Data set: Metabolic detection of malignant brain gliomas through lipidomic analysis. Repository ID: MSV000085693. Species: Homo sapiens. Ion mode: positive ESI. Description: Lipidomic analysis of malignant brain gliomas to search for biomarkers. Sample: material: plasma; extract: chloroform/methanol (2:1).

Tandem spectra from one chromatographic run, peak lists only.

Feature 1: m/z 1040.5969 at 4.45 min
{86.097, 216}; {125.000, 129}; {184.073, 999}; {185.077, 40}; {982.546, 219}; {983.550, 80}

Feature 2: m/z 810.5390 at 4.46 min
{60.082, 42}; {86.097, 217}; {125.000, 139}; {184.073, 999}; {185.077, 31}; {810.541, 109}

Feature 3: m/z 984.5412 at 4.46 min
{86.097, 193}; {125.000, 125}; {184.073, 999}; {185.077, 50}; {984.545, 215}

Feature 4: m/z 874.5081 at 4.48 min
{86.097, 193}; {125.000, 109}; {184.073, 999}; {185.077, 40}; {874.500, 74}

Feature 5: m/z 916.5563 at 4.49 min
{86.097, 173}; {125.000, 107}; {184.073, 999}; {185.077, 33}; {848.555, 93}; {849.560, 33}; {880.582, 61}; {916.559, 46}

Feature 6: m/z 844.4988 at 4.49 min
{60.082, 36}; {86.097, 196}; {125.000, 103}; {184.073, 999}; {185.077, 47}; {844.493, 85}

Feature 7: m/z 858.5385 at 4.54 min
{60.082, 35}; {86.097, 255}; {125.000, 106}; {146.982, 53}; {184.073, 999}; {185.077, 42}; {639.496, 86}; {799.457, 31}; {858.535, 167}

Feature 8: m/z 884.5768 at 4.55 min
{86.097, 185}; {125.000, 96}; {184.073, 999}; {185.077, 44}; {884.575, 101}

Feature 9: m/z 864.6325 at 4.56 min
{60.082, 38}; {86.097, 195}; {125.000, 107}; {184.073, 999}; {185.077, 61}

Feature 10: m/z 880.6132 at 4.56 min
{86.097, 202}; {125.000, 103}; {184.073, 999}; {185.077, 51}; {822.565, 49}; {848.555, 39}

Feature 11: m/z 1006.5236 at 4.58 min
{86.097, 323}; {125.000, 152}; {146.982, 103}; {184.073, 999}; {185.077, 55}; {699.515, 48}; {713.533, 311}; {714.536, 170}; {947.444, 80}; {1006.528, 464}

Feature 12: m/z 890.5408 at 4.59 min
{86.097, 211}; {125.000, 110}; {184.073, 999}; {185.077, 39}; {671.522, 40}; {890.549, 145}

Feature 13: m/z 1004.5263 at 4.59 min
{86.097, 362}; {125.000, 148}; {146.982, 86}; {184.073, 999}; {185.077, 66}; {699.518, 57}; {713.532, 306}; {714.535, 88}; {945.450, 74}; {1004.524, 424}

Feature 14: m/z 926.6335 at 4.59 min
{86.097, 186}; {125.000, 116}; {184.073, 999}; {185.076, 41}; {868.584, 140}; {869.589, 50}

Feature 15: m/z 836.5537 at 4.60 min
{60.082, 33}; {86.097, 175}; {125.000, 100}; {184.073, 999}; {185.077, 36}; {836.556, 133}

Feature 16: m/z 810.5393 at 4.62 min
{60.082, 32}; {86.097, 191}; {125.000, 98}; {184.073, 999}; {185.077, 32}; {810.539, 117}

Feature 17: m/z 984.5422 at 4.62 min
{86.097, 205}; {125.000, 123}; {184.073, 999}; {185.077, 57}; {984.545, 219}

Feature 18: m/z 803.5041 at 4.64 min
{86.097, 35}; {184.073, 208}; {203.143, 54}; {219.174, 999}; {220.178, 525}; {221.181, 62}

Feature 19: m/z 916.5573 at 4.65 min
{86.097, 177}; {125.000, 108}; {184.073, 999}; {185.077, 33}; {880.588, 33}; {916.559, 112}

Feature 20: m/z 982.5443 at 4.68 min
{86.097, 197}; {125.000, 129}; {184.073, 999}; {982.546, 231}

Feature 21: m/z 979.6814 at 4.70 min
{86.097, 238}; {125.000, 103}; {184.073, 999}; {509.324, 296}; {510.325, 47}; {912.528, 30}; {944.557, 79}

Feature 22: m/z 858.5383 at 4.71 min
{60.082, 41}; {86.097, 213}; {125.000, 107}; {184.073, 999}; {185.077, 49}; {639.496, 38}; {858.536, 113}

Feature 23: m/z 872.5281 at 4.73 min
{86.097, 201}; {125.000, 108}; {184.073, 999}; {185.077, 64}; {872.534, 56}

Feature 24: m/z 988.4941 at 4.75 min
{86.097, 206}; {125.000, 136}; {184.073, 999}; {185.077, 62}; {988.495, 175}

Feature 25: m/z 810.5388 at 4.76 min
{86.097, 173}; {125.000, 87}; {184.073, 999}; {185.077, 33}; {810.539, 140}

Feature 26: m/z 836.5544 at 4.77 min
{60.082, 36}; {86.097, 181}; {125.000, 109}; {184.073, 999}; {185.077, 53}; {836.553, 101}

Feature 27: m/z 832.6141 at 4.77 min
{60.082, 34}; {86.097, 182}; {125.000, 95}; {184.073, 999}; {185.077, 35}; {774.565, 170}; {775.568, 59}

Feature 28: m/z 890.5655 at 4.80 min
{86.097, 275}; {125.000, 97}; {146.982, 86}; {184.073, 999}; {185.077, 52}; {571.434, 56}; {671.521, 163}; {754.496, 50}; {854.596, 46}; {890.561, 184}

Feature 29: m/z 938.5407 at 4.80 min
{86.097, 264}; {95.016, 35}; {125.000, 139}; {146.982, 53}; {147.047, 33}; {184.073, 999}; {185.077, 51}; {683.522, 104}; {879.460, 31}; {938.537, 210}

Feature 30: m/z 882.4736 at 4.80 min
{86.097, 194}; {125.000, 101}; {184.073, 999}; {185.077, 80}; {882.478, 66}

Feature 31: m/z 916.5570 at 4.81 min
{86.097, 183}; {125.000, 103}; {184.073, 999}; {185.077, 35}; {916.560, 157}

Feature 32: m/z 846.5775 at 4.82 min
{60.082, 39}; {86.097, 184}; {125.000, 110}; {184.073, 999}; {185.077, 49}

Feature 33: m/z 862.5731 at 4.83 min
{60.082, 31}; {86.097, 199}; {125.000, 109}; {184.073, 999}; {185.077, 63}; {862.562, 87}

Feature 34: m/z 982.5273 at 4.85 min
{86.097, 220}; {125.000, 136}; {184.073, 999}; {185.077, 55}; {946.553, 37}; {982.532, 151}

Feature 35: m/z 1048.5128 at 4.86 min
{86.097, 230}; {98.985, 39}; {125.000, 147}; {184.073, 999}; {185.077, 48}; {990.494, 38}; {1048.517, 239}

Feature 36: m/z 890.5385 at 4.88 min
{86.097, 215}; {125.000, 100}; {184.073, 999}; {185.077, 42}; {671.523, 44}; {890.546, 170}

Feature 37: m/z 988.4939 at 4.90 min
{86.097, 220}; {125.000, 136}; {184.073, 999}; {185.077, 53}; {988.494, 219}

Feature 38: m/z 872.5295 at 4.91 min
{86.097, 195}; {125.000, 103}; {184.073, 999}; {185.077, 46}; {872.539, 81}

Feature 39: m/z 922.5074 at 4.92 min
{86.097, 193}; {125.000, 110}; {184.073, 999}; {185.077, 70}; {848.555, 31}; {922.505, 52}

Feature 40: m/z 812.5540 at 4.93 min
{60.082, 36}; {86.097, 187}; {125.000, 109}; {184.073, 999}; {185.077, 39}; {780.552, 32}; {812.556, 82}

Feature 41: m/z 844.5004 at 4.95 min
{60.082, 36}; {86.097, 171}; {125.000, 97}; {184.073, 999}; {844.500, 132}

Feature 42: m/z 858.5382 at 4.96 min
{60.082, 37}; {86.097, 219}; {125.000, 114}; {184.073, 999}; {185.077, 44}; {800.584, 35}; {858.527, 98}

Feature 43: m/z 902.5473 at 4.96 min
{86.097, 190}; {125.000, 102}; {184.073, 999}; {185.077, 37}; {844.500, 103}; {845.505, 37}; {902.549, 55}

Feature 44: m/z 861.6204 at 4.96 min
{60.082, 36}; {86.097, 201}; {125.000, 108}; {184.073, 999}; {185.077, 66}

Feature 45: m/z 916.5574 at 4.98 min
{86.097, 191}; {125.000, 104}; {184.073, 999}; {185.077, 39}; {916.558, 152}

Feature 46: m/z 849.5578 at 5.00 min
{60.082, 41}; {86.097, 198}; {125.000, 114}; {184.073, 999}; {185.077, 71}; {849.562, 39}

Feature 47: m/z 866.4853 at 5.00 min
{60.082, 37}; {86.097, 262}; {125.000, 98}; {146.982, 80}; {184.073, 999}; {185.077, 49}; {611.464, 68}; {808.608, 48}

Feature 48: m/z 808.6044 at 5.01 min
{60.082, 33}; {86.097, 187}; {125.000, 90}; {184.073, 999}; {185.077, 34}; {808.610, 107}

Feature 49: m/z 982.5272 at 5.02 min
{86.097, 215}; {125.000, 127}; {184.073, 999}; {185.077, 55}; {198.089, 33}; {946.552, 38}; {982.531, 123}

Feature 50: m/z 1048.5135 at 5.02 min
{86.097, 226}; {125.000, 143}; {184.073, 999}; {185.077, 49}; {1048.516, 264}

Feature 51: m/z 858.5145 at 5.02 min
{60.082, 37}; {86.097, 211}; {125.000, 103}; {184.073, 999}; {185.077, 30}; {822.540, 33}; {858.526, 98}

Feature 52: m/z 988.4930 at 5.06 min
{86.097, 198}; {125.000, 144}; {184.073, 999}; {185.077, 51}; {988.495, 204}

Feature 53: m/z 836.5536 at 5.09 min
{60.082, 39}; {86.097, 175}; {125.000, 95}; {184.073, 999}; {185.077, 106}; {836.551, 36}

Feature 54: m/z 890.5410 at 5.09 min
{86.097, 226}; {125.000, 128}; {184.073, 999}; {185.077, 36}; {198.089, 37}; {890.543, 139}

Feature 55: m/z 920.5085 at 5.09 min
{86.097, 174}; {125.000, 107}; {184.073, 999}; {185.077, 42}; {848.555, 49}; {884.532, 39}; {920.507, 52}

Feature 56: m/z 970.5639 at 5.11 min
{86.097, 208}; {125.000, 119}; {184.073, 999}; {185.077, 55}; {970.571, 167}

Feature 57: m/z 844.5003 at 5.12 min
{60.082, 38}; {86.097, 198}; {125.000, 113}; {184.073, 999}; {844.499, 103}

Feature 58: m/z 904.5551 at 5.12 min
{86.097, 182}; {125.000, 97}; {184.073, 999}; {185.077, 39}; {846.497, 52}; {904.561, 104}

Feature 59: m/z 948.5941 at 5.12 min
{86.097, 191}; {125.000, 105}; {184.073, 999}; {198.089, 40}; {890.543, 215}; {891.545, 64}

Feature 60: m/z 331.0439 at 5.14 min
{56.966, 505}; {164.023, 184}; {199.076, 225}; {211.068, 231}; {225.054, 572}; {243.065, 463}; {269.044, 289}; {287.055, 999}; {305.066, 277}; {331.045, 963}

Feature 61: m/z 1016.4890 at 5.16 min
{86.097, 208}; {125.000, 138}; {184.073, 999}; {185.077, 65}; {1016.488, 202}

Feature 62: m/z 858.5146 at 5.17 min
{60.082, 33}; {86.097, 212}; {125.000, 106}; {184.073, 999}; {800.579, 52}; {858.509, 111}

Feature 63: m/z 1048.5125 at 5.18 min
{86.097, 225}; {125.000, 143}; {184.073, 999}; {185.077, 50}; {1048.515, 231}

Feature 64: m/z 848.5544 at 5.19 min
{60.082, 37}; {86.097, 185}; {125.000, 110}; {184.073, 999}; {185.077, 50}; {848.560, 103}

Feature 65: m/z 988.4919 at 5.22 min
{86.097, 211}; {125.000, 131}; {184.073, 999}; {185.077, 53}; {988.494, 210}

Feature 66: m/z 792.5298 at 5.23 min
{60.082, 44}; {86.097, 221}; {125.000, 107}; {184.073, 999}; {756.553, 37}; {792.530, 201}

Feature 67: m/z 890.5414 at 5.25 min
{86.097, 175}; {125.000, 102}; {184.073, 999}; {890.543, 183}

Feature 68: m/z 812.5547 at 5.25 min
{60.082, 35}; {86.097, 165}; {125.000, 100}; {184.073, 999}; {185.077, 33}; {812.556, 104}

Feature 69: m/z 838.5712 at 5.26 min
{60.082, 38}; {86.097, 172}; {125.000, 114}; {184.073, 999}; {185.077, 66}; {838.568, 91}

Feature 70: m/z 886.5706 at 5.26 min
{86.097, 187}; {125.000, 101}; {184.073, 999}; {185.077, 50}; {886.572, 108}

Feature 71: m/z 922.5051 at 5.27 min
{86.097, 190}; {125.000, 115}; {184.073, 999}; {185.077, 70}; {922.506, 84}

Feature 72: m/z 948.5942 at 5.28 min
{86.097, 177}; {125.000, 92}; {184.073, 999}; {890.543, 262}; {891.546, 83}

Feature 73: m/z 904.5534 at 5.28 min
{86.097, 186}; {125.000, 105}; {184.073, 999}; {185.077, 46}; {904.557, 126}

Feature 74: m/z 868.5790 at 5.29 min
{86.097, 220}; {125.000, 101}; {146.982, 40}; {184.073, 999}; {185.077, 47}

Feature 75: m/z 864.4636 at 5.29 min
{60.082, 38}; {86.097, 206}; {125.000, 106}; {184.073, 999}; {185.077, 78}; {864.459, 32}

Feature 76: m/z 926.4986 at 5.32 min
{86.097, 226}; {89.060, 32}; {125.000, 123}; {147.047, 31}; {184.073, 999}; {185.077, 68}; {926.506, 82}

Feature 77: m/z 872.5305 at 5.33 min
{86.097, 200}; {125.000, 103}; {184.073, 999}; {185.077, 56}; {814.557, 43}; {872.533, 54}

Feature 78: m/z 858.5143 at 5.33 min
{60.082, 41}; {86.097, 229}; {125.000, 111}; {184.073, 999}; {858.516, 135}

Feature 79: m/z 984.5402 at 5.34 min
{86.097, 215}; {125.000, 134}; {184.073, 999}; {185.077, 58}; {984.543, 152}

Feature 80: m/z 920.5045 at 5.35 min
{86.097, 190}; {125.000, 105}; {184.073, 999}; {185.077, 59}; {920.517, 89}

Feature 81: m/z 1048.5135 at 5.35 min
{86.097, 239}; {125.000, 138}; {184.073, 999}; {185.077, 54}; {1048.514, 254}

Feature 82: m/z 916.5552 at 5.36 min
{86.097, 213}; {125.000, 107}; {184.073, 999}; {185.077, 31}; {658.510, 30}; {916.551, 130}

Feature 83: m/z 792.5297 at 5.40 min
{60.082, 46}; {86.097, 247}; {125.000, 114}; {184.073, 999}; {185.077, 32}; {792.530, 279}

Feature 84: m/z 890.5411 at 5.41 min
{86.097, 183}; {125.000, 106}; {184.073, 999}; {890.544, 160}

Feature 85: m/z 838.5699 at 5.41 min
{60.082, 33}; {86.097, 175}; {125.000, 101}; {184.073, 999}; {838.571, 108}

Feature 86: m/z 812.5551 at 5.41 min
{86.097, 169}; {125.000, 88}; {184.073, 999}; {812.554, 110}

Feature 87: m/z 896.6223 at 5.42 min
{86.097, 177}; {125.000, 107}; {184.073, 999}; {185.077, 81}; {838.571, 140}; {839.575, 45}

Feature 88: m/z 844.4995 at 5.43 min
{60.082, 36}; {86.097, 206}; {125.000, 111}; {184.073, 999}; {185.077, 73}; {844.495, 73}

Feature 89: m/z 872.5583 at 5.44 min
{86.097, 185}; {125.000, 103}; {184.073, 999}; {185.077, 36}; {872.554, 106}

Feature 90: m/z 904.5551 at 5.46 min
{86.097, 197}; {125.000, 113}; {184.073, 999}; {185.077, 42}; {904.559, 151}

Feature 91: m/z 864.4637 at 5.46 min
{60.082, 38}; {86.097, 228}; {125.000, 112}; {184.073, 999}; {185.077, 60}; {642.515, 40}; {864.455, 35}

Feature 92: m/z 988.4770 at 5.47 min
{86.097, 210}; {125.000, 146}; {184.073, 999}; {185.077, 92}; {988.488, 119}

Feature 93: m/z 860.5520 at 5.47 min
{60.082, 39}; {86.097, 308}; {125.000, 106}; {146.982, 101}; {184.073, 999}; {185.077, 69}; {641.511, 193}; {642.515, 54}; {801.471, 48}

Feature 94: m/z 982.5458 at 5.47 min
{86.097, 228}; {125.000, 130}; {184.073, 999}; {185.077, 36}; {982.545, 194}

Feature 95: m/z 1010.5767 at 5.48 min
{86.097, 216}; {125.000, 151}; {184.073, 999}; {185.077, 40}; {1010.582, 183}

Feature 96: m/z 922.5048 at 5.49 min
{86.097, 192}; {125.000, 114}; {184.073, 999}; {185.077, 83}; {922.514, 68}

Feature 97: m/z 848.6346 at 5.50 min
{60.082, 32}; {86.097, 211}; {125.000, 104}; {146.982, 49}; {184.073, 999}; {185.077, 40}; {627.496, 33}; {756.552, 33}

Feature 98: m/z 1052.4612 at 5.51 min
{86.097, 223}; {98.984, 31}; {125.000, 162}; {184.073, 999}; {185.077, 50}; {1052.467, 218}

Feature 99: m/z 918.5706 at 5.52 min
{86.097, 198}; {125.000, 119}; {184.073, 999}; {185.077, 44}; {918.577, 124}

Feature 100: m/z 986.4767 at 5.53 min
{86.097, 223}; {125.000, 139}; {184.073, 999}; {185.077, 56}; {986.485, 115}
